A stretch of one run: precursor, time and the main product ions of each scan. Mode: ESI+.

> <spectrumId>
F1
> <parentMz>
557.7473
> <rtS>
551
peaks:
201.0672	103
225.0924	116
267.0559	87
279.1385	111
295.0446	94
307.0958	112
345.0334	114
355.2444	99
371.0587	225
383.1423	132
395.1150	108
401.0997	149
405.1482	96
407.0356	98
409.2242	88
415.0854	173
424.2085	90
427.1981	91
429.2095	123
437.1103	142
445.1996	101
473.1714	164
503.2967	332
504.2786	94
521.3417	1000
522.2612	389
539.3076	766
540.3547	251

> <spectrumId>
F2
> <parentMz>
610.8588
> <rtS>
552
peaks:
215.8916	50
308.0733	85
308.2730	49
309.8054	51
326.1221	53
331.9816	1000
332.9733	112
334.9827	58
346.0211	77
360.8052	59
430.9555	47
452.9757	55
467.1220	57
481.0166	65
482.1755	92
498.1048	63
499.0647	415
500.1646	300
525.0644	71
538.1570	65
539.1442	255
540.0836	51
551.1535	83
581.2031	52
590.1483	60
592.2429	112
593.2505	83
594.3557	115

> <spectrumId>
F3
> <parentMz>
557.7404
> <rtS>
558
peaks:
169.0826	104
227.9295	66
228.9898	1000
229.9797	97
315.0533	65
329.0280	68
336.3515	61
337.0708	443
338.1782	78
370.9822	59
387.2409	68
397.0348	57
425.9006	71
429.2718	68
437.1114	95
438.8967	85
443.2462	128
444.1792	167
445.1484	63
469.1075	54
487.4916	91
495.7975	72
496.9470	194
521.0991	57
539.1959	238
540.1825	98
540.3889	85
541.3036	94

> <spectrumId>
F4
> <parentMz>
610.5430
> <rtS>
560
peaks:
259.1241	33
285.1516	33
286.9782	79
305.0261	112
305.9949	34
330.9320	64
331.9851	165
333.0234	33
333.8517	33
413.0725	46
431.0340	107
452.9756	47
455.1301	52
467.1033	55
478.1214	44
481.1124	42
496.2018	1000
497.1783	268
498.2052	69
499.0864	117
500.0455	93
515.7738	37
525.1873	38
537.1765	91
539.1172	53
575.1050	41
590.4852	54
591.2734	34

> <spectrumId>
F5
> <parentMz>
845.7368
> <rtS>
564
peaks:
388.9888	752
389.9665	129
419.0784	64
431.0037	63
473.9905	32
478.9639	29
479.1810	40
557.2062	232
558.2144	70
616.1950	30
617.2355	711
618.2665	258
623.3033	43
655.1782	31
681.4128	53
683.3827	68
684.5267	51
725.3441	84
726.4161	31
733.4028	30
741.3884	93
742.3802	39
785.4320	1000
786.4142	410
787.4210	58
825.2585	56
826.3011	55
827.4435	67

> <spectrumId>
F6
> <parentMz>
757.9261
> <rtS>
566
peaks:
344.9460	86
395.1039	58
431.7460	58
465.1180	68
466.0861	46
507.0459	64
522.0737	218
523.0575	111
531.2240	43
540.0424	41
558.1697	54
568.2173	55
569.3057	82
571.2145	57
576.2838	46
597.3354	62
613.1995	120
621.3251	1000
622.3623	340
643.3014	51
645.2501	123
646.1675	66
647.1143	79
673.2911	66
699.2524	48
737.3481	54
738.3326	80
739.2159	63

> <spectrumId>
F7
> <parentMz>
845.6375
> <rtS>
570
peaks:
277.0527	258
286.9224	267
388.9163	538
390.1045	260
430.8984	400
431.0513	279
507.1322	261
519.2714	270
547.0462	302
552.1551	1000
557.0963	260
558.1827	302
595.2379	386
603.2803	289
609.9321	267
617.2614	616
683.4169	290
725.4482	314
733.3133	583
734.3107	260
746.0858	252
785.3438	566
786.3324	419
821.9904	257
825.5148	363
827.2789	324
828.5631	293
835.2411	256

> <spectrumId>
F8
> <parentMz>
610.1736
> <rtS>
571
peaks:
431.0023	51
478.1877	154
479.2261	70
480.2602	23
496.2370	1000
497.2056	341
498.2654	63

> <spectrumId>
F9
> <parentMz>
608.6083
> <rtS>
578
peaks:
236.0484	35
470.9869	27
478.2047	326
479.1870	123
496.2388	1000
497.2156	237

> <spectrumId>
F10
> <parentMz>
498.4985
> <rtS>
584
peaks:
236.0567	110
480.2121	1000
481.2421	329

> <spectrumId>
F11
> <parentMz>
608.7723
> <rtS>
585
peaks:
314.1508	70
470.9967	21
478.1901	393
479.2408	165
480.2854	45
496.2088	1000
497.1967	386
498.2141	34
591.3998	33

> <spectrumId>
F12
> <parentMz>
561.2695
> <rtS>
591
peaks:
176.9905	134
188.9429	109
277.1148	113
293.1285	131
302.0532	108
337.0088	110
371.0216	106
372.6958	110
399.4045	141
414.2674	166
417.2048	196
419.2071	137
429.3626	142
431.2182	444
432.2231	122
433.2834	530
435.1464	166
445.1652	164
449.1738	125
459.2101	116
470.0223	167
497.2411	158
507.3034	224
525.3387	1000
526.3058	248
541.2357	238
543.3630	860
544.3555	257

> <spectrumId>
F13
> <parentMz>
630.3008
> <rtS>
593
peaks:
324.6823	152
333.9341	194
343.9588	418
344.8648	201
359.9253	1000
360.9286	173
373.8857	163
404.9426	420
415.0840	144
417.9243	278
419.0194	282
441.9268	200
462.0637	173
462.8430	207
466.3365	234
482.0915	172
483.8564	198
500.2657	566
516.0900	290
517.0063	231
517.2031	136
518.9106	150
527.9362	170
593.0115	319
610.2311	307
611.1627	172
612.1580	175
613.2688	805

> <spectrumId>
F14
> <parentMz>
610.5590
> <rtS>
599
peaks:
480.2703	234
481.2191	94
498.2616	1000
499.2077	277

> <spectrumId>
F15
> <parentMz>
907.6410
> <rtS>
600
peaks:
295.0050	299
313.0031	173
336.6715	245
337.0284	392
352.9510	152
354.7228	375
355.0451	610
372.9962	285
481.1577	200
499.0950	1000
517.0936	772
523.2074	642
539.2053	974
540.1713	192
540.5200	123
540.9357	499
541.2662	231
685.3267	857
703.2035	264
709.4710	250
725.4647	359
726.3019	242
727.1224	215
727.3419	242
727.5245	167
887.5024	256
888.3081	129
889.4854	748

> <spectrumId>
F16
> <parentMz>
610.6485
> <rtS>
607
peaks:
236.0673	23
480.2224	389
481.2655	116
498.2513	1000
499.2280	271

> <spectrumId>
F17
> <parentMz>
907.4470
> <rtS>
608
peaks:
295.0114	103
313.0428	81
337.0427	88
371.0062	70
522.2762	60
523.3091	117
539.0612	84
541.0823	65
683.2041	143
684.3251	78
685.3024	62
701.3196	681
702.2850	138
703.3578	204
707.3519	119
724.8432	58
725.1507	244
725.4410	287
726.3400	137
727.3421	60
818.4866	98
823.4122	55
860.3775	206
861.4186	104
887.3342	193
888.4347	111
904.5767	1000
905.5525	146

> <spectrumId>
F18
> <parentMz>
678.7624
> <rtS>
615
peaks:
221.0529	24
235.0506	28
254.9158	25
291.0869	147
299.1145	33
335.0455	51
353.0222	38
535.1498	41
573.2355	29
617.3817	52
618.3797	20
660.5797	47
661.3539	1000
662.3396	225

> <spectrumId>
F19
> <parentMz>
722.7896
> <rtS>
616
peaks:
220.8737	29
237.0844	25
238.9938	26
254.8102	24
284.0892	48
291.0630	154
292.0575	34
299.0336	42
308.9214	50
317.0742	40
334.8076	34
335.0635	48
336.1122	27
342.9329	36
352.9745	33
371.0023	30
498.2188	31
513.2130	32
617.3218	53
661.3535	87
689.2832	159
690.1846	35
702.3448	40
703.0884	37
703.3018	33
703.6824	30
705.4158	1000
706.3340	213

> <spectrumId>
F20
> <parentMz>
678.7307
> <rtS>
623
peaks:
221.0494	21
247.0583	33
273.0907	28
291.0172	170
292.0696	51
299.0076	21
308.9786	36
317.1512	34
335.0629	62
337.0321	24
342.9336	22
350.1746	29
361.0822	21
409.9221	33
535.1194	79
536.2349	61
563.2180	25
586.0032	21
614.1785	22
617.2139	70
617.3573	22
658.4136	25
659.3254	24
660.3430	42
660.5538	29
660.8794	71
661.3436	1000
662.3911	292

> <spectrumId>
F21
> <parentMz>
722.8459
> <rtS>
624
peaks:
291.0265	220
299.1516	47
314.8995	62
335.1105	152
356.0284	46
406.9625	45
441.1388	52
478.0758	57
491.1316	89
496.2648	343
497.1389	89
498.0659	44
516.8387	46
523.0778	96
541.1060	51
579.2085	116
608.3605	132
609.3923	40
617.2388	58
686.7559	57
689.2415	354
690.2716	153
702.3400	76
703.2061	117
704.3290	52
704.5270	44
705.4051	1000
706.4036	162

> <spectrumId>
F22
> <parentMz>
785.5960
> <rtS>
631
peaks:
228.7714	162
229.0480	608
337.1042	534
352.9927	163
355.0615	128
370.8885	142
371.1114	142
413.0941	76
413.8003	105
504.5639	79
520.8609	117
521.2239	180
523.1957	240
539.0071	122
539.2159	76
564.6097	86
564.9479	298
565.2786	1000
566.1620	96
581.3329	106
583.1855	165
597.3372	109
661.2944	80
749.2620	186
766.3731	103
767.2462	635
767.5346	210
768.2678	114

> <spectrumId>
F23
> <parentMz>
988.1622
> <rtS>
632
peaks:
371.0162	228
395.1147	105
459.0460	436
459.9882	100
557.2144	128
573.2275	613
574.2153	146
575.2896	214
581.3433	134
615.3628	158
645.2699	226
725.3621	115
759.4589	433
760.4180	192
761.4362	220
785.5011	262
786.3836	163
787.4280	160
788.3931	111
801.5169	106
803.5092	102
813.4603	144
873.4860	1000
874.5167	380
927.6072	402
928.5289	149
929.5786	207
969.6020	144

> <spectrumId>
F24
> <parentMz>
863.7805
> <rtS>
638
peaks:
295.0091	229
312.9689	101
328.9787	85
331.0298	35
337.0419	185
354.7791	47
355.0557	42
473.0844	41
480.9323	58
497.1949	203
499.0964	31
504.8634	37
505.1915	150
515.1432	31
522.8849	31
523.2414	109
623.1598	53
640.6086	53
641.2904	278
659.3140	1000
660.0267	31
660.3300	59
664.8906	40
665.2730	117
683.3839	576
684.3306	50
845.3063	163
845.5145	53

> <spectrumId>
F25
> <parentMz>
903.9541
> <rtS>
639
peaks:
369.0627	82
370.0901	24
371.0033	186
372.0146	21
395.0812	31
396.1447	22
531.1694	1000
532.1318	233
533.1115	46
557.1555	46
558.2797	32
657.2847	30
717.3922	435
718.3677	208
719.4420	47
741.4589	90
742.4660	48
743.4271	196
744.4227	71
841.5448	73
843.5817	31
866.4288	21

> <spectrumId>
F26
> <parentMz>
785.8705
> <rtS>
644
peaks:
229.0017	1000
337.0698	508
352.9201	292
353.0946	66
370.7080	139
371.0090	388
396.3140	71
396.9220	124
520.8015	96
521.0653	171
523.1198	212
538.8542	149
539.2234	194
558.2748	95
565.2604	695
566.1941	293
582.2730	72
582.8685	112
583.0861	68
583.4663	153
600.1342	82
707.2982	93
749.1746	184
749.5010	126
767.2480	709
767.4580	262
768.0376	505
768.4604	529

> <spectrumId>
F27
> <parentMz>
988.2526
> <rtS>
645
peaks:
371.0199	281
437.1418	74
459.0011	398
460.0327	130
557.1968	124
573.2272	891
574.1921	213
575.2469	146
645.2568	194
646.2749	70
725.4026	87
759.4257	457
760.4599	152
761.4067	77
785.4739	282
786.4794	193
787.4331	100
813.4110	118
814.4338	70
825.4992	100
873.4648	1000
874.4257	447
875.4586	104
883.5695	76
927.5739	540
928.5812	266
929.6119	140
969.5913	171

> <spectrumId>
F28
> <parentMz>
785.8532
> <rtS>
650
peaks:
228.9504	841
337.0685	464
353.0399	214
355.0928	121
370.8916	235
395.0625	250
396.0511	166
396.9202	101
411.1310	270
413.0551	127
471.0591	126
472.1317	109
489.0718	119
523.2599	139
564.9254	160
565.2517	675
581.2762	242
582.2487	138
582.9601	114
583.2289	180
597.3297	409
599.3521	177
639.2982	135
725.3787	134
766.5051	166
767.4089	1000
768.1556	306
768.4002	122

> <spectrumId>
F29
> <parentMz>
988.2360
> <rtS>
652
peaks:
370.9766	295
437.1258	127
459.0117	594
460.0335	153
573.2138	871
574.2247	181
575.1862	404
597.3102	104
645.2618	214
646.2397	117
725.3606	166
759.3868	458
760.3748	200
761.4333	220
783.5151	134
785.5148	271
786.4789	176
787.4194	143
813.4236	161
825.5706	131
873.4614	1000
874.4903	422
927.5630	493
928.5756	231
929.5690	288
967.6475	112
969.5552	223
970.6255	122

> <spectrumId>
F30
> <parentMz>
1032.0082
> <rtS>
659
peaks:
388.9770	279
431.0115	208
437.0578	90
457.0238	135
573.2275	123
575.2096	543
576.2732	184
605.3499	232
615.3661	203
617.2703	356
623.2837	209
665.3222	180
666.3348	121
744.3578	88
801.4974	359
802.4665	109
803.3969	546
804.5180	181
825.4774	211
869.4833	238
915.5025	93
927.6431	80
928.6596	104
969.6067	160
970.6445	156
971.6405	1000
972.6348	391
1013.6194	107

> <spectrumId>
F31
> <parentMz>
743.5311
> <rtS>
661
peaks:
228.9945	695
326.7519	129
327.0425	154
337.0411	768
352.4009	137
352.7604	108
353.0531	174
355.0567	427
370.9756	218
373.0138	141
396.1396	96
396.9749	89
505.1987	148
521.1345	432
523.1915	1000
539.1649	460
541.1045	87
557.2765	109
564.9586	108
565.2891	212
583.2028	165
663.2225	107
707.3907	282
722.9420	272
723.3536	505
724.2853	251
724.8183	137
725.3892	751

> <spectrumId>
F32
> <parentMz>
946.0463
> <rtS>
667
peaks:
369.1203	64
370.9905	139
395.1033	21
437.1454	31
531.1655	1000
532.1504	236
533.1617	46
557.1766	71
558.1914	29
607.3210	20
717.3862	485
718.4266	146
719.4465	22
723.3962	26
725.5298	31
783.5178	95
784.4479	23
785.4626	113
786.4205	46
841.6089	77
842.5864	28
845.4573	21
885.4987	346
885.5989	51
886.5276	198
887.5753	46

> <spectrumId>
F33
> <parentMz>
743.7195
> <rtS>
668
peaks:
228.9752	1000
327.9327	89
337.0159	665
337.9579	272
356.9292	104
396.6849	107
414.2805	90
414.8345	109
479.0219	194
496.9756	122
514.9608	116
521.3142	152
523.0959	354
523.1938	102
564.1002	89
564.7341	289
565.0582	548
565.3425	363
566.3293	102
582.3032	97
583.0579	172
705.8970	92
707.3661	104
724.4221	104
724.6055	128
724.9664	250
725.4738	688
726.2608	417

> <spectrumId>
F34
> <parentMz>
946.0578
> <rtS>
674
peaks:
369.0441	45
371.0511	164
372.0042	23
437.0662	23
531.1504	1000
532.1754	238
533.1875	40
555.3087	23
557.1544	55
581.3342	23
629.1840	22
630.1724	28
717.4147	470
718.4189	129
719.4230	43
725.4298	36
726.4192	26
757.4925	21
774.4945	46
783.4815	100
784.4390	39
785.3920	131
786.4321	55
841.6356	73
842.5381	36
885.5576	452
886.5460	232
887.5085	57

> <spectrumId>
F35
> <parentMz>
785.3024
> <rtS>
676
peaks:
296.9819	83
351.1662	31
395.1028	538
396.1030	124
397.1254	31
411.0825	292
412.0755	64
413.0914	168
414.1814	56
437.1313	86
483.1193	182
484.0903	44
563.3520	50
581.3073	735
582.2874	315
583.2443	38
597.3153	407
598.3165	117
599.3081	269
600.3284	86
669.3607	1000
670.3110	377
671.3477	92
721.4585	69
723.4738	68
724.5399	37
765.4886	232
766.4411	106

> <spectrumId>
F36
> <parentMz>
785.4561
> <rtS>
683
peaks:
296.9368	110
342.9716	113
395.0811	620
408.9930	113
411.0467	338
413.0375	175
427.0220	226
456.2774	485
463.1115	151
470.9931	333
472.0370	231
473.1111	128
474.2369	221
483.1623	252
487.0284	118
489.0695	266
581.3109	1000
582.2277	203
597.3085	365
598.2833	166
599.2628	212
639.3035	109
669.3069	847
670.3569	327
721.5178	129
765.4370	494
766.3871	232
767.3768	152

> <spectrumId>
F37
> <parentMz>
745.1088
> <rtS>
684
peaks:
229.0331	217
337.0778	183
352.9650	110
355.0479	198
370.0875	130
371.0081	343
371.8724	96
372.0623	137
372.8693	96
395.0156	136
396.0706	179
447.0791	130
521.0176	119
523.1882	258
539.1459	145
541.2627	102
555.2746	145
556.2917	441
565.2582	194
581.2538	91
582.2675	303
583.2842	222
707.1730	144
724.5235	233
725.2698	1000
725.4755	95
726.2762	216
727.4321	129

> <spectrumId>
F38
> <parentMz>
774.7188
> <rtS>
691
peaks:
243.0553	23
244.9785	21
259.0385	21
287.0047	232
308.2679	62
326.2106	1000
327.1932	159
346.2325	27
474.2631	49
594.4615	40
610.4907	22
649.3906	31
693.4086	80
738.5726	28
756.5443	64
757.5469	38

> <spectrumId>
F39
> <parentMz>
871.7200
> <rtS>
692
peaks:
336.7742	124
337.0515	507
385.1150	196
396.9601	293
415.0255	211
455.7899	127
456.2706	237
457.0491	980
505.0052	230
523.1846	133
564.7518	125
565.2460	1000
625.2961	213
685.1025	197
691.4133	144
733.2712	127
751.1859	228
751.5174	402
755.4927	117
793.0668	220
793.3904	350
811.2433	199
811.6053	132
851.4654	170
851.6827	147
852.5356	328
852.9937	245
853.3381	720

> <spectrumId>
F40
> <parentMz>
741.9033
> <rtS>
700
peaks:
209.0692	30
296.9653	32
351.1711	50
367.0475	24
369.1096	510
370.1331	104
377.1172	33
395.0759	1000
396.1060	194
437.0578	47
438.1677	22
483.1502	25
493.1947	26
519.2181	56
545.2922	32
555.2682	925
556.2629	225
557.2649	31
563.3672	45
581.2787	720
582.2990	237
583.3173	39
599.3093	23
679.4469	166
680.4763	59
681.4117	29
702.3257	26
703.3107	39

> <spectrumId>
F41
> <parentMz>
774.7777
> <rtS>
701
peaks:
225.0059	128
229.0558	134
242.8853	223
287.0442	159
300.8589	150
315.1472	134
326.2856	384
447.0019	121
517.1896	119
527.0331	131
530.4597	136
566.0101	129
571.1270	249
586.2111	184
589.1223	1000
594.2163	151
611.2368	177
612.0332	153
627.1334	151
628.1198	208
654.1974	608
655.1790	210
678.6175	128
736.3287	315
737.4755	125
754.2480	216
755.3299	189
756.5891	147

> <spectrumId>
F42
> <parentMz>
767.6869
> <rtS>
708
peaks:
227.0707	26
351.0652	38
377.0797	86
395.0994	309
396.0797	59
409.0190	57
411.0706	56
413.0675	349
414.1110	59
427.0249	54
465.0843	36
471.0470	40
545.2756	24
563.2897	477
564.2618	170
597.2672	119
598.2261	29
598.4231	26
599.3412	1000
600.2933	284
623.3099	47
651.3406	125
652.3662	41
749.4359	70
750.3734	34
765.4791	28

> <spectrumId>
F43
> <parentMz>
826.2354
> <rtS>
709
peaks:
296.9055	87
377.0565	193
395.0473	425
411.0872	177
412.0625	89
437.0872	372
455.0670	258
483.1062	145
563.3195	157
581.3168	160
597.3127	463
598.3353	104
599.3580	178
623.3474	1000
624.4133	250
641.3790	358
651.3027	82
711.3691	942
712.3922	375
721.4648	106
765.5358	529
766.4036	156
767.4755	540
788.4620	84
789.3486	101
807.4800	201
808.4037	102
809.5293	98

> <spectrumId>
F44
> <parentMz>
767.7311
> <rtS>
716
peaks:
342.9992	228
377.0095	158
395.0960	539
400.9271	282
409.0437	292
411.0450	226
413.1011	329
418.9339	178
447.1379	144
483.1458	243
491.0229	226
563.2671	872
564.2743	240
597.3109	978
598.4070	147
599.3177	679
600.3550	245
605.3824	139
623.3600	184
651.3315	1000
652.3426	326
713.2206	437
731.3788	472
732.3065	150
747.4148	916
748.4505	479
749.4198	815
750.4067	197

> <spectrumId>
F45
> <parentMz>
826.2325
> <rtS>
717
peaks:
395.0888	346
413.1448	228
437.0623	534
455.0844	248
479.1200	238
563.2499	224
581.2769	344
597.2848	199
599.3474	504
623.2883	842
624.3297	268
641.3934	344
683.1777	155
711.3865	793
712.3096	177
715.3569	212
733.3183	860
752.3543	175
765.4514	242
767.5023	422
782.2967	315
783.3778	1000
784.3607	521
788.3600	212
789.4329	314
805.3747	245
807.4380	535
808.3533	217

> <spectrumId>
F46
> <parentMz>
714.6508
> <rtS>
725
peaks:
310.0107	61
313.1671	59
333.9822	30
363.0727	32
366.0668	36
403.0711	118
416.9974	38
419.0369	40
433.0381	40
434.1585	34
435.1688	35
549.3286	21
622.0984	21
623.3283	86
624.3519	23
638.3345	29
638.6236	24
639.3317	32
640.3600	832
641.3940	173
664.2731	27
666.3423	24
694.3136	98
695.4479	81
695.9346	108
696.4309	1000
697.3738	213

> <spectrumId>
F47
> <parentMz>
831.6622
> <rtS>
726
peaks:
265.0061	54
365.0520	23
409.0422	915
410.0170	150
453.0273	486
454.0310	92
456.4040	21
456.7516	69
457.0607	75
458.0149	26
546.3506	21
553.1086	54
597.1272	1000
598.1428	307
624.2055	23
687.3001	314
688.2838	137
748.3586	47
768.5286	32
811.3651	30

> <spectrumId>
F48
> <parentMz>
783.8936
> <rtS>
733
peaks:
359.0430	91
369.0696	417
369.9970	106
377.0221	172
395.0869	375
396.1665	68
419.0696	68
437.0626	815
438.0481	118
479.1337	126
485.9970	61
519.2668	111
527.2842	87
555.2670	968
556.2827	246
563.1798	176
564.3026	105
605.2544	82
621.3799	56
623.3452	795
624.3291	271
679.5049	202
680.4235	126
723.4556	1000
724.3950	400
725.4395	68
765.4133	301
766.4451	111

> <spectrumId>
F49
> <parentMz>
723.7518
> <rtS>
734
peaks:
369.0669	385
370.0520	64
377.0860	92
378.1108	22
395.0687	318
396.1208	68
465.0723	45
545.1935	33
553.3005	21
555.2722	1000
556.2481	263
557.3075	24
563.2847	448
564.2319	142

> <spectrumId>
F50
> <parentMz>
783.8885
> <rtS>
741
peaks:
302.9972	234
335.0644	338
395.0426	371
424.9763	242
425.8995	234
426.9587	280
437.0512	362
442.6782	202
443.8481	190
445.0613	231
471.0494	589
483.9597	215
487.0291	471
489.0413	203
519.2114	190
535.1783	201
555.2363	902
556.4297	259
571.1178	208
601.1268	200
623.3707	1000
624.2489	223
669.3609	263
723.5047	824
724.3917	275
745.4647	214
746.2052	230
766.5730	474

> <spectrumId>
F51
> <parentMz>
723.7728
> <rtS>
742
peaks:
303.0836	76
350.8710	65
369.0308	369
395.1297	342
397.0678	174
398.1100	116
425.0696	67
427.0155	67
443.0211	81
444.0272	74
477.2404	70
487.0698	77
519.2643	102
555.2166	1000
556.1093	111
561.1946	97
563.2228	335
564.2275	220
579.2770	101
607.1776	132
609.2397	130
640.1808	67
641.3346	103
703.5362	72
704.6252	110
704.9957	78
706.3890	72
721.5759	214

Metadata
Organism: Fungi
MS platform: amaZon X
Study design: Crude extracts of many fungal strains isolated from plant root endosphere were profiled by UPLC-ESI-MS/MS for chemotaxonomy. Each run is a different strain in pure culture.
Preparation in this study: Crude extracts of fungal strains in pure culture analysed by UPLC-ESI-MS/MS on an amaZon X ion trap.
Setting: root endosphere isolate
Method: UPLC-ESI-MS/MS, amaZon X
Material: crude extract of pure fungal culture
Title: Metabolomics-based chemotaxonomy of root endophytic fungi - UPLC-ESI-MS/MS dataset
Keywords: Endophytes, Fungi
Repository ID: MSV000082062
